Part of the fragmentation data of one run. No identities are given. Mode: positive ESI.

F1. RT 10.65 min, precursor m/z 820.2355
87.0421  574; 706.1542  481; 706.4877  341;
803.5527  476; 816.0616  863; 816.5533  546;
817.0616  430; 818.0673  331; 818.2410  369;
820.2418  999

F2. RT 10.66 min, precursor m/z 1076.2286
87.0429  88; 337.1037  78; 1047.7295  234;
1048.2031  205; 1048.7352  90; 1053.7246  129;
1073.2305  79; 1073.7428  110; 1074.2411  164;
1076.2250  999

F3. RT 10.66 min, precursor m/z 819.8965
87.0421  269; 706.1560  421; 706.4749  305;
707.1655  269; 786.4924  314; 816.0620  999;
816.5555  479; 817.5532  287; 817.6844  273;
819.8956  551

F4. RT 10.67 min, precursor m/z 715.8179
81.0307  218; 117.0892  245; 157.0981  159;
157.1258  168; 337.1049  209; 712.4762  195;
713.5183  168; 713.8326  144; 714.1654  333;
715.8098  999

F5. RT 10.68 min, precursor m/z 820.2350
87.0425  731; 539.3635  329; 706.1585  345;
706.4907  633; 787.0449  360; 803.2049  381;
816.0515  999; 816.5623  489; 818.5925  515;
820.2369  834

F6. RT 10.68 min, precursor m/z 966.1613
87.0442  184; 337.1003  310; 876.9720  162;
931.6431  181; 961.6734  229; 962.6628  328;
962.9196  159; 963.1815  254; 963.6975  339;
966.1551  999

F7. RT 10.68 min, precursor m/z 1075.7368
301.2181  46; 706.4936  51; 1047.7197  133;
1048.2247  171; 1052.7351  65; 1053.2372  55;
1054.7257  49; 1073.2585  140; 1073.7496  213;
1075.7321  999

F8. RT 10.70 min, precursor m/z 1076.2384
203.1285  49; 1047.7462  103; 1048.2297  84;
1052.7466  70; 1054.2432  61; 1073.1614  48;
1073.2516  238; 1073.7582  259; 1074.2600  194;
1076.2299  999

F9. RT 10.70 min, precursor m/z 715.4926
87.0447  224; 117.0890  246; 276.8521  206;
316.2173  209; 438.2954  268; 467.3077  345;
679.4584  239; 711.8262  268; 712.1638  217;
715.4837  999

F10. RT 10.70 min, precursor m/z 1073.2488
87.0401  201; 226.9466  268; 413.2972  206;
591.3796  206; 707.1544  247; 889.6643  221;
1053.7311  216; 1055.2509  304; 1069.7185  293;
1073.2604  999

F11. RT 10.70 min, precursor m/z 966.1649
226.9518  113; 706.1431  103; 790.1706  103;
961.1584  113; 961.6807  149; 962.6620  138;
963.2031  213; 963.6865  259; 964.1898  221;
966.1633  999

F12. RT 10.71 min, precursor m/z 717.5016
99.0833  148; 117.0891  249; 215.1515  151;
258.1435  154; 283.2593  205; 337.1101  282;
714.1722  210; 715.1685  187; 715.4905  729;
715.8215  999

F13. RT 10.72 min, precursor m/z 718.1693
87.0415  498; 157.1179  293; 175.1309  268;
273.1871  268; 337.1097  492; 715.4838  860;
715.8148  999; 716.1458  974; 716.4830  511;
716.6422  261

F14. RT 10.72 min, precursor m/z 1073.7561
87.0446  999; 200.1214  306; 313.1891  290;
365.1379  298; 591.3763  395; 911.0256  290;
919.6401  314; 1052.7164  516; 1070.7723  427;
1073.7538  982

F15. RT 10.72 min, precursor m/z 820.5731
81.0312  234; 87.0436  286; 417.2462  182;
786.5350  211; 787.5461  189; 816.5684  221;
817.0570  192; 818.5692  283; 818.9138  215;
820.5637  999

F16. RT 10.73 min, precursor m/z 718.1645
87.0440  547; 115.0741  258; 175.1303  254;
186.1242  199; 233.1722  249; 533.3242  194;
715.4834  999; 715.8163  862; 716.1538  922;
716.4919  355

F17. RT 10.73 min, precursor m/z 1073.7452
87.0438  318; 99.0807  363; 737.0059  278;
1052.7145  353; 1053.2087  252; 1053.7200  515;
1069.2112  262; 1069.6378  212; 1071.2653  272;
1073.7494  999

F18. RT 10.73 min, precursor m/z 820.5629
99.0822  365; 287.6943  278; 649.4335  287;
694.8300  259; 706.1346  264; 806.2294  342;
816.5494  476; 818.0578  268; 818.5815  305;
820.5651  999

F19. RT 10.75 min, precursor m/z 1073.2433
87.0431  761; 117.0920  411; 203.1257  285;
337.1079  201; 533.3424  229; 629.3640  187;
1053.2009  294; 1053.7069  196; 1070.7784  401;
1073.2360  999

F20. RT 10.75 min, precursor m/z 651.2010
337.1048  999; 338.1061  180; 339.1086  32;
647.3895  18; 647.4389  50; 648.1068  28;
648.4424  87; 648.7630  23; 649.1188  33;
649.4255  86

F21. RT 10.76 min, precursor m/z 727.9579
685.4351  152; 686.4341  110; 706.1476  39;
706.4898  54; 706.8222  60; 724.8176  484;
725.1539  548; 725.4924  999; 725.8298  818;
726.1653  620

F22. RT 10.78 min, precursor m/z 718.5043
81.0312  315; 87.0427  551; 117.0915  421;
175.1321  289; 267.1753  295; 447.2881  362;
621.4176  329; 715.4734  528; 715.8154  999;
716.1520  594

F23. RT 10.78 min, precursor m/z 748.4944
724.8081  335; 725.1467  322; 725.4983  999;
725.8338  619; 726.1617  454; 726.4964  247;
744.8447  257; 745.1774  291; 746.5077  207;
746.8391  210

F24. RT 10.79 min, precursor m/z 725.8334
87.0435  51; 117.0902  49; 685.4376  102;
686.4352  72; 706.4849  31; 723.1627  61;
723.5016  128; 723.8418  78; 724.1724  74;
725.8308  999

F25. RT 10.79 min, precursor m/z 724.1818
81.0309  242; 87.0432  562; 117.0907  440;
175.1301  258; 267.1817  295; 447.2901  226;
563.3745  292; 685.4359  999; 686.4426  373;
724.1760  568

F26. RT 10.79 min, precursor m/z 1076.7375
87.0450  125; 679.4675  31; 796.5588  33;
853.5834  41; 911.6292  37; 1073.2430  109;
1073.7759  112; 1074.2545  161; 1074.7729  103;
1076.7347  999

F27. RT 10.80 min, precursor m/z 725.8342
87.0434  47; 117.0895  42; 186.1250  35;
685.4373  91; 686.4420  49; 723.1628  44;
723.4969  81; 723.8464  116; 724.1837  120;
725.8343  999

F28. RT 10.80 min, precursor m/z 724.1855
87.0446  395; 99.0793  435; 117.0896  320;
175.1328  292; 244.1683  340; 447.2983  330;
679.4608  325; 685.4404  999; 686.4369  325;
724.1847  695

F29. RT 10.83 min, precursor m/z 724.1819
87.0445  336; 117.0901  389; 389.2558  261;
447.2925  253; 467.3102  321; 621.4226  295;
679.4644  290; 685.4368  819; 686.4409  306;
724.1820  999

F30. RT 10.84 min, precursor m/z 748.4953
724.8246  207; 725.5018  999; 725.8360  805;
726.1650  698; 726.4999  254; 726.8307  264;
726.8633  246; 744.8486  325; 745.1672  299;
748.5049  354

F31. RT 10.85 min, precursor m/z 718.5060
99.0813  440; 101.0956  415; 117.0897  999;
186.1235  564; 233.1711  479; 247.8273  417;
267.1782  457; 273.1828  436; 409.2648  456;
467.3085  444

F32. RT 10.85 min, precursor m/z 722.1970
117.0911  854; 247.8312  598; 438.2859  877;
447.2934  981; 496.3286  745; 496.8359  643;
525.3503  577; 621.4147  592; 679.4625  831;
685.4282  999

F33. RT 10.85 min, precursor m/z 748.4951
725.1479  140; 725.4976  829; 725.8326  999;
726.1649  790; 726.4863  218; 726.8396  242;
744.5044  280; 744.8229  236; 745.1644  175;
745.5204  234

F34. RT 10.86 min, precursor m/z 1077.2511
621.4163  26; 737.5182  18; 969.6642  20;
1073.2396  25; 1073.7777  19; 1074.2659  155;
1074.7771  91; 1075.2870  102; 1075.7271  166;
1077.2517  999

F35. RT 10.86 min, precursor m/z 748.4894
725.4351  186; 725.4986  999; 725.8329  972;
726.1666  964; 726.5038  311; 726.8516  151;
744.5079  385; 744.8357  336; 745.1612  362;
745.5099  160

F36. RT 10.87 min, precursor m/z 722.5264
117.0899  786; 175.1326  779; 325.2177  915;
438.2894  713; 447.2946  999; 467.3057  913;
505.3327  753; 621.4211  786; 679.4601  692;
685.4320  875

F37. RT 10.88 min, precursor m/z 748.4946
725.4988  999; 725.8288  857; 726.1695  876;
726.4989  244; 744.4911  241; 744.8336  318;
745.1766  529; 745.5025  217; 745.8311  130;
748.4899  207

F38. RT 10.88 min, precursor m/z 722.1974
99.0799  717; 117.0900  674; 305.8700  728;
389.2505  591; 447.2943  999; 505.3348  603;
563.3733  507; 621.4203  617; 679.4606  535;
685.4393  635

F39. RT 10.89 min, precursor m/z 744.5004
81.0298  145; 87.0438  185; 725.4978  459;
725.8334  999; 726.1583  619; 726.8436  106;
741.9968  130; 742.5178  157; 742.8364  238;
744.4910  933

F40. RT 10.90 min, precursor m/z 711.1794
137.1073  134; 215.1500  136; 233.1741  192;
337.1032  116; 365.1343  999; 366.1382  340;
679.4442  114; 707.1627  144; 708.4895  131;
709.4996  170

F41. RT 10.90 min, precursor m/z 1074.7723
81.0310  174; 99.0820  151; 447.2947  169;
505.3287  183; 621.4205  201; 795.5468  217;
969.6591  161; 1053.2124  161; 1073.2496  169;
1074.7800  999

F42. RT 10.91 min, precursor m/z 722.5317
117.0915  782; 363.9160  567; 409.2657  650;
447.2939  999; 467.3063  583; 467.8119  603;
505.3311  735; 583.3973  545; 679.4618  813;
685.4321  632

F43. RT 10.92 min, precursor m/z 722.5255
99.0810  882; 117.0910  907; 438.2890  584;
447.2911  898; 467.3097  999; 505.3363  744;
554.3667  580; 563.3740  700; 621.4169  879;
679.4608  746

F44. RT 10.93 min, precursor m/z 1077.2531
87.0438  23; 505.3407  25; 679.4522  26;
680.4722  18; 853.5700  28; 1074.2592  62;
1074.7836  105; 1075.2660  89; 1075.7367  67;
1077.2527  999

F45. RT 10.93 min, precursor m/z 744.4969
87.0425  103; 200.1227  71; 725.3699  68;
725.4998  432; 725.8322  573; 726.1696  515;
726.4938  181; 742.5052  104; 742.8348  161;
744.4997  999

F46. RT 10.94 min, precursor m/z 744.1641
87.0459  234; 258.1628  138; 725.4976  394;
725.8300  682; 726.1716  445; 726.4995  144;
741.4973  99; 741.8551  114; 742.5134  295;
744.1601  999

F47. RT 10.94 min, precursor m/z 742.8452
87.0451  547; 261.1754  196; 314.2752  204;
337.1013  332; 452.2887  264; 725.4894  675;
725.8380  288; 726.1563  376; 740.8446  336;
742.8401  999

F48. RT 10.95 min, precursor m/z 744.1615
87.0429  166; 175.1326  60; 203.1342  50;
725.4938  437; 725.8342  538; 726.1577  292;
740.8677  59; 741.4770  85; 742.5143  118;
744.1674  999

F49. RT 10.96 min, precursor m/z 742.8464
87.0435  999; 200.1202  284; 203.1258  593;
287.1880  266; 725.4996  960; 725.8290  541;
726.1712  257; 739.5359  275; 741.2016  515;
742.8507  619

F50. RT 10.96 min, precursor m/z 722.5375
117.0901  879; 175.1312  882; 409.2659  945;
438.2934  667; 447.2926  920; 496.3296  999;
505.3304  721; 563.3734  679; 621.4179  659;
679.4602  823

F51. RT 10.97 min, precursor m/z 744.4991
87.0452  175; 725.4966  473; 725.8305  525;
726.1730  426; 726.5041  215; 741.4896  81;
741.8597  92; 742.5156  282; 742.8486  315;
744.4986  999

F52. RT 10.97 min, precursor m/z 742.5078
87.0427  999; 276.8550  234; 564.3820  243;
725.4998  792; 725.8269  298; 726.1713  353;
728.8325  412; 740.1518  234; 740.5103  389;
742.5139  912

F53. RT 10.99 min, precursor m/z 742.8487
81.0311  135; 200.1264  135; 255.1613  135;
337.0990  154; 373.2547  117; 725.4987  530;
725.8312  301; 726.1613  212; 741.2004  182;
742.8511  999

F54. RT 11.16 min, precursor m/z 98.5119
77.9980  49; 80.9729  44; 86.0063  45;
87.0038  999; 88.0060  131; 90.9479  163;
90.9869  62; 95.0113  74; 96.0089  452;
97.0084  352

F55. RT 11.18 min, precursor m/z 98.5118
77.9984  66; 80.9737  56; 86.0057  48;
87.0042  999; 87.1245  44; 88.0058  183;
90.9463  59; 95.0108  108; 96.0096  845;
97.0093  271

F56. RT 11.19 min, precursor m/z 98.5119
77.9982  36; 80.9726  38; 86.0019  33;
87.0042  577; 88.0046  50; 90.9461  36;
93.0008  26; 95.0113  66; 96.0092  999;
97.0098  230

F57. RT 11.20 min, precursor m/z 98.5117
78.0006  125; 80.9721  106; 82.9947  58;
86.0074  65; 87.0044  999; 88.0044  155;
90.9480  77; 95.0093  60; 96.0100  865;
97.0093  213

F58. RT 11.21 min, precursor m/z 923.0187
247.9320  180; 321.9277  88; 545.9567  68;
565.9631  183; 657.9767  90; 677.9733  367;
678.9709  67; 789.9924  563; 790.9912  69;
923.0153  999

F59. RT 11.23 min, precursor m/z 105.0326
77.0395  193; 88.0412  98; 91.9526  60;
95.0477  111; 97.0108  86; 101.9519  76;
105.0331  999

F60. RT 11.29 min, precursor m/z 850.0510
149.0537  197; 543.9618  214; 633.6543  115;
658.9568  118; 675.9882  148; 754.8526  151;
768.6166  191; 808.0084  999; 809.0071  220;
850.0528  289

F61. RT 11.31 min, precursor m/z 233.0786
154.9417  137; 186.9259  113; 188.9243  316;
206.9265  120; 209.0734  165; 209.9461  209;
211.9410  577; 211.9868  148; 215.0253  148;
233.0801  999

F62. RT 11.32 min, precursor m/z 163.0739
74.9340  54; 100.9928  60; 105.0334  759;
117.9822  68; 127.9712  54; 139.9825  68;
148.9809  64; 151.0662  70; 156.9521  56;
163.0744  999

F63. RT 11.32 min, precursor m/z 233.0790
105.0369  273; 170.9179  120; 188.9275  94;
193.9285  166; 209.9439  244; 211.9394  612;
224.0852  104; 224.9610  127; 229.0810  127;
233.0760  999

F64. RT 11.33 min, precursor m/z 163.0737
97.0070  80; 103.0548  58; 103.9485  83;
105.0308  329; 116.9800  85; 117.9721  63;
134.9655  58; 135.9447  68; 139.9814  103;
163.0737  999

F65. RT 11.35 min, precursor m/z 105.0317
95.0501  156; 105.0342  999

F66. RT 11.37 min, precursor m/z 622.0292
105.0333  197; 246.9190  101; 252.9326  104;
283.9528  110; 482.7378  134; 510.2567  122;
525.6531  116; 540.0117  101; 567.7298  104;
622.0253  999

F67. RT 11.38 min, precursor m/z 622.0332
137.1375  96; 163.0734  90; 289.9444  100;
393.9679  189; 402.2576  126; 449.2094  123;
474.1017  93; 568.3583  103; 597.7527  106;
622.0304  999

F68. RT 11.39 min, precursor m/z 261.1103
159.9943  76; 195.9662  95; 234.9330  69;
236.9185  69; 236.9325  79; 237.9182  136;
238.0504  102; 249.9129  65; 257.9160  65;
261.1079  999

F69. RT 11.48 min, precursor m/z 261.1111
105.0312  117; 123.1171  82; 143.1088  82;
165.1646  82; 196.9220  95; 218.9787  98;
219.9377  85; 235.9537  98; 255.9027  98;
261.1073  999

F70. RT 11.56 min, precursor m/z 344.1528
105.0325  271; 106.0376  70; 163.0387  45;
163.0750  999; 164.0771  138; 208.8887  42;
238.9312  54; 245.8747  38; 300.8857  48;
332.8849  56

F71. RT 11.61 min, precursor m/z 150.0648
77.0369  197; 99.0026  54; 105.0331  999;
106.0362  140; 127.9985  43; 128.0253  43;
132.0045  59; 135.0521  78; 140.0325  62;
150.0634  661

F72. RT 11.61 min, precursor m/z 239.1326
85.1030  84; 105.0336  250; 111.0794  84;
163.0748  999; 170.9130  173; 172.9495  96;
188.9189  99; 211.9290  94; 215.9117  99;
233.9238  139

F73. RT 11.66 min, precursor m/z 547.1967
113.9610  103; 133.9645  128; 233.0768  352;
337.1052  999; 380.7831  97; 387.7895  103;
504.2892  97; 511.3050  109; 526.9952  219;
537.5095  112

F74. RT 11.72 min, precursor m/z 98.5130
80.9723  177; 86.0069  250; 87.0039  411;
90.9352  201; 96.0107  999

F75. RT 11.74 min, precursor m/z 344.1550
84.9729  41; 91.0506  48; 105.0322  361;
163.0754  999; 164.0791  189; 246.9827  31;
289.2487  36; 306.3813  29; 311.3743  30;
319.9916  30

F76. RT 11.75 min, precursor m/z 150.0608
82.0123  67; 89.0566  90; 99.0009  64;
105.0321  999; 106.0333  131; 121.0991  76;
122.0222  67; 126.9701  210; 132.0044  157;
150.0622  897

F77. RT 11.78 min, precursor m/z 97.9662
80.9744  126; 87.0039  999; 96.0105  377

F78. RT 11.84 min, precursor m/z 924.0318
245.9363  14; 247.9312  33; 319.9344  17;
321.9286  25; 453.9493  14; 565.9622  36;
677.9781  75; 789.9865  101; 921.8436  14;
922.0093  999

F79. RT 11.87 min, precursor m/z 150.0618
77.0370  40; 105.0339  999; 106.0367  49;
107.9497  38; 110.0077  58; 122.0227  76;
132.9779  38; 150.0625  662

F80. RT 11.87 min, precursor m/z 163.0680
98.9564  112; 100.9927  97; 105.0344  999;
117.9738  121; 118.9149  102; 139.9705  78;
140.9812  141; 146.9360  131; 147.0667  121

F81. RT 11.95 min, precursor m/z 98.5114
78.0011  201; 79.0168  258; 80.9733  193;
86.0047  234; 87.0038  604; 96.0100  999;
97.0093  234

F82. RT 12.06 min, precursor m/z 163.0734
84.9587  32; 100.9921  38; 105.0336  530;
117.9773  101; 123.0454  36; 139.9789  42;
147.0652  46; 159.0322  48; 163.0756  999

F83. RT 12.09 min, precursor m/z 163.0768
80.9474  36; 91.0519  45; 105.0339  379;
117.9789  45; 118.9724  46; 119.0838  42;
129.0405  43; 141.9753  72; 161.0695  35;
163.0750  999

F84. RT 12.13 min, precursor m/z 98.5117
76.9981  133; 77.9987  100; 87.0021  614;
88.0042  204; 88.0230  143; 90.9449  95;
96.0094  999; 97.0110  162

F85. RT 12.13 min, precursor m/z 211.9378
84.9573  45; 105.0341  397; 106.0333  64;
149.0599  999; 150.0641  139; 160.9859  49;
179.9459  46; 181.9626  43; 188.9349  42;
211.9406  69

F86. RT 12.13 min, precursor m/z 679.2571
149.0609  52; 337.1068  707; 338.1089  129;
350.6511  54; 365.1397  999; 366.1375  244;
429.2759  58; 578.1673  54; 607.2373  90;
634.7720  52

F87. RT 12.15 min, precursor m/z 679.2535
105.0350  64; 337.1005  476; 338.1070  98;
339.1042  61; 365.1359  999; 366.1127  55;
366.1414  191; 381.1709  55; 437.1931  52;
558.8428  52

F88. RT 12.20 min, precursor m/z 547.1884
133.9711  117; 233.0791  586; 283.0147  96;
337.0648  132; 337.1053  999; 338.0725  99;
338.1066  234; 451.0423  166; 527.0018  99;
527.5073  125

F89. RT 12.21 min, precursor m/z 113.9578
90.9478  999; 92.9507  62; 95.0534  136;
100.9429  133; 108.9572  261

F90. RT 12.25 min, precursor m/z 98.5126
86.0050  176; 86.9897  159; 87.0050  999;
90.9499  117; 95.0114  117; 96.0093  764

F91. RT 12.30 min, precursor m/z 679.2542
163.0716  51; 267.0547  54; 337.1035  518;
338.1010  91; 365.1344  999; 366.1371  213;
410.8248  54; 522.7226  56; 529.2416  51;
613.7662  69

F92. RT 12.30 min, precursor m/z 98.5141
77.9977  407; 80.9750  252; 87.0033  524;
96.0070  999

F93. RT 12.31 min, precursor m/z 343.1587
105.0338  352; 106.0348  32; 149.0600  42;
163.0768  999; 164.0777  128; 281.0314  39;
300.8682  32; 318.8918  32; 330.9342  30;
340.3584  36

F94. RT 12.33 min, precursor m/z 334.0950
105.0331  117; 149.0588  999; 150.0620  162;
151.0647  50; 215.0213  21; 233.0820  26;
256.8574  22; 268.8948  33; 309.1116  24;
334.0963  90

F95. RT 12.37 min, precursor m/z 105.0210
77.0390  999; 95.0528  881

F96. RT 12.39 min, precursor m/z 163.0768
80.9437  86; 84.8856  108; 98.9903  111;
105.0323  796; 106.0375  117; 113.9542  95;
134.0113  70; 134.9534  95; 145.0132  181;
163.0755  999

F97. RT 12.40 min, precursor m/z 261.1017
174.0026  694; 188.9723  611; 190.9570  777;
216.8944  611; 217.0221  999; 219.1255  722;
235.9234  888; 236.9296  611; 237.0898  888;
254.9002  666

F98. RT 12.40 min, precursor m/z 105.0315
77.0407  119; 93.0160  119; 95.0372  170;
105.0324  999

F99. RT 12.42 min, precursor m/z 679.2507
337.1052  880; 338.1171  147; 365.1326  999;
366.1387  369; 431.8007  67; 506.2943  78;
562.6144  76; 572.3334  78; 576.8774  90;
609.0712  71

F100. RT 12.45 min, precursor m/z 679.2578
164.0792  80; 238.8282  63; 243.1034  71;
337.0655  67; 337.1047  590; 338.1045  235;
365.1373  999; 366.1369  414; 367.1534  56;
655.5019  52

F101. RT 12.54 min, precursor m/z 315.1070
105.0339  127; 106.0405  16; 149.0596  999;
150.0637  114; 151.0642  12; 270.9290  12

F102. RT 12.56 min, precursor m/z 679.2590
149.0603  47; 337.0535  54; 337.0995  493;
338.1122  108; 365.0654  51; 365.1356  999;
366.1393  145; 445.0143  44; 515.5018  49;
643.4199  47

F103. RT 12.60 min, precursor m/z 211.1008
83.0857  43; 105.0322  381; 125.0948  43;
135.0773  36; 149.0327  32; 149.0606  999;
150.0634  265; 175.1446  43; 187.9175  39;
200.0508  43

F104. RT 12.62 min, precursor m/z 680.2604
163.0767  60; 337.0220  60; 337.1056  657;
338.1099  128; 365.1411  999; 366.1370  138;
367.1496  95; 536.7094  60; 570.5766  72;
613.7252  58

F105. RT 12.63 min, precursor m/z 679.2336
337.1033  707; 338.1003  110; 350.9690  65;
365.1336  999; 366.1356  248; 367.1369  53;
478.3677  75; 478.8067  58; 482.4422  51;
635.9802  58

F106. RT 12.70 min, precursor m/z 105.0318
89.4652  68; 95.0504  97; 102.3283  50;
105.0334  999

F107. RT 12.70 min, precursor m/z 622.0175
105.0335  999; 179.1718  749; 308.1904  924;
337.9491  749; 366.1301  674; 408.7966  674;
463.9984  699; 518.9622  849; 558.0225  849;
597.3638  699

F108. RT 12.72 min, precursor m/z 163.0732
86.0308  34; 105.0330  490; 116.9698  34;
117.9828  58; 118.9648  30; 139.9851  71;
143.9613  76; 160.0473  34; 163.0765  999

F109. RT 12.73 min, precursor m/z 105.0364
77.0400  56; 105.0349  999

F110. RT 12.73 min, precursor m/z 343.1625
91.0559  27; 105.0337  400; 106.0409  26;
163.0763  999; 164.0791  224; 215.0176  43;
267.0221  28; 308.8822  30; 314.9794  35;
324.1607  28

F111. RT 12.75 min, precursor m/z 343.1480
105.0350  239; 106.0358  28; 149.0620  20;
163.0751  999; 164.0789  129; 267.0242  23;
283.0222  21; 326.1266  20; 338.9172  19;
341.2724  28

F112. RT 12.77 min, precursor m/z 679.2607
243.0822  66; 337.1039  916; 338.1067  185;
365.1360  999; 365.2146  77; 366.1368  429;
512.8649  68; 567.8808  70; 618.3640  57;
625.2198  60

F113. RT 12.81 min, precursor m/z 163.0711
80.9480  159; 104.8782  113; 105.0351  999;
127.9731  128; 139.9823  231; 150.9832  113

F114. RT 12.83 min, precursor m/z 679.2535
105.0282  44; 337.1061  351; 338.1125  101;
357.9791  43; 364.2957  49; 365.1360  999;
366.1346  331; 367.1411  67; 616.4512  43;
630.0323  61

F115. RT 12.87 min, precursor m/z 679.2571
105.0320  31; 326.2541  38; 337.0497  45;
337.1017  382; 338.1047  62; 365.1361  999;
366.1343  159; 381.8837  42; 508.4787  34;
616.2950  47

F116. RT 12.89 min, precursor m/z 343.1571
105.0313  314; 149.0560  27; 163.0758  999;
164.0758  110; 178.9716  27; 193.9846  25;
258.8780  31; 285.0104  26; 299.9646  27;
336.9551  29

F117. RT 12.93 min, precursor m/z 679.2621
210.0212  55; 218.8174  51; 289.3255  54;
336.9956  67; 337.1039  745; 338.1107  158;
365.1352  999; 366.1360  266; 552.8852  54;
573.9601  45

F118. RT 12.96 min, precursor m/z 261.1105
80.9427  883; 149.9141  627; 153.0866  581;
160.9115  395; 173.9303  442; 197.0527  488;
214.9245  372; 240.8905  929; 247.9439  999;
256.9471  814

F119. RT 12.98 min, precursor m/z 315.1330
105.0336  113; 149.0593  999; 150.0634  105

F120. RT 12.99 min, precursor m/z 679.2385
105.0332  82; 337.1030  410; 338.1091  150;
339.0916  53; 365.1371  999; 366.1383  103;
367.1293  82; 415.3392  53; 492.9647  66;
522.9269  54

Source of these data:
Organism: Homo sapiens
Mass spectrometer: maXis
Material: feces
Dataset: Danone fermentation study
